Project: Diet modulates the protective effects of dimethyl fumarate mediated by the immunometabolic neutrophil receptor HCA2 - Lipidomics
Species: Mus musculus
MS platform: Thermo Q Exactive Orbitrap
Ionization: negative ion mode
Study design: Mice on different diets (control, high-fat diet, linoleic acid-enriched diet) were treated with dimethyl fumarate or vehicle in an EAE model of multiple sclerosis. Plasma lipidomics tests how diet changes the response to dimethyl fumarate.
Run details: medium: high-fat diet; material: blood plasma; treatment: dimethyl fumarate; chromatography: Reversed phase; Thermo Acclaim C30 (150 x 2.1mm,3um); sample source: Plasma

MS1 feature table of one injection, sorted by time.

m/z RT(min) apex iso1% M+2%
1441.795 1.19 3.3e6 68 31
1485.821 1.19 3.2e6 76 29
1529.846 1.19 3.2e6 80 38
1573.872 1.19 3.0e6 - -
1617.898 1.19 3.0e6 - -
1397.767 1.19 2.7e6 69 27
1353.742 1.19 2.4e6 59 27
1309.716 1.19 2.0e6 - -
1265.691 1.19 1.4e6 - -
1575.877 1.19 1.1e6 - -
269.087 1.32 2.1e6 - -
313.065 1.40 5.8e6 12 -
335.047 1.40 4.0e6 - -
351.012 1.40 2.3e6 - -
357.029 1.40 2.3e6 - -
351.021 1.40 1.5e6 - -
373.002 1.40 1.1e6 - -
1353.747 1.40 9.1e5 - -
1485.827 1.40 8.9e5 - -
291.083 1.44 1.3e7 12 2
329.030 1.44 7.7e6 9 -
514.284 1.44 2.5e6 30 -
329.039 1.44 1.1e6 - -
300.005 1.54 8.9e5 - -
343.994 1.58 1.2e7 12 2
329.233 1.58 3.1e6 22 -
498.289 1.58 2.2e6 29 -
407.280 1.58 9.2e5 30 -
329.047 1.61 3.1e6 9 7
267.160 1.61 1.0e6 - -
315.041 1.75 1.2e6 - -
283.191 1.92 9.5e5 18 -
265.148 1.96 2.9e6 12 5
309.174 2.21 9.4e5 15 -
562.315 2.28 5.1e6 29 -
512.299 2.28 3.3e6 27 5
311.168 2.28 2.3e6 16 6
502.294 2.28 1.7e6 29 5
619.289 2.32 7.8e6 35 8
391.285 2.32 1.6e6 30 -
353.200 2.37 9.3e5 23 -
612.330 2.47 2.0e7 33 8
552.309 2.47 1.5e7 32 5
538.314 2.47 1.2e7 25 -
478.293 2.47 3.2e6 36 -
556.325 2.47 1.3e6 - -
524.278 2.51 4.3e6 34 -
1155.662 2.51 2.0e6 - -
1675.997 2.51 1.6e6 - -
588.330 2.56 1.5e8 31 6
528.309 2.56 7.8e7 34 7
1131.662 2.56 1.6e7 63 25
303.232 2.56 7.2e6 30 -
582.283 2.56 3.7e6 28 -
632.356 2.56 3.2e6 30 -
1175.647 2.56 1.4e6 68 -
602.346 2.56 1.4e6 - -
656.318 2.56 1.3e6 - -
1107.662 2.60 2.8e7 61 25
1626.991 2.60 5.5e6 83 55
1650.992 2.60 3.8e6 94 -
325.184 2.60 2.7e6 19 -
1043.611 2.60 1.1e6 - -
564.330 2.65 1.9e8 32 5
504.309 2.65 1.1e8 28 5
1083.662 2.65 3.0e7 59 20
500.278 2.65 1.2e7 27 -
279.232 2.65 8.3e6 19 -
558.283 2.65 6.5e6 30 -
1602.992 2.65 4.9e6 108 47
1019.610 2.65 2.6e6 44 -
608.356 2.65 2.2e6 25 -
526.314 2.65 2.1e6 - -
578.345 2.65 1.5e6 - -
632.317 2.69 2.7e6 33 -
995.609 2.69 1.6e6 48 -
1152.651 2.69 1.3e6 - -
476.277 2.73 6.4e6 28 -
534.283 2.73 3.3e6 31 -
614.345 2.91 2.1e7 35 8
554.324 2.91 1.5e7 30 5
590.346 2.91 8.9e6 31 7
530.324 2.91 7.0e6 25 -
1109.677 2.91 3.3e6 59 -
1177.666 2.91 8.5e5 49 -
339.199 2.95 1.5e6 - -
526.293 3.01 3.8e6 23 -
584.299 3.01 2.0e6 - -
608.317 3.05 2.8e6 31 -
540.330 3.10 3.7e8 27 5
480.309 3.10 1.4e8 25 4
1035.662 3.10 8.2e7 54 19
1530.992 3.10 2.1e7 77 44
2026.319 3.10 6.0e6 131 86
255.233 3.10 5.5e6 26 -
1103.649 3.10 4.1e6 36 18
584.356 3.10 3.7e6 31 -
1598.978 3.10 3.1e6 65 46
2094.306 3.10 1.5e6 95 78
1079.688 3.10 1.2e6 - -
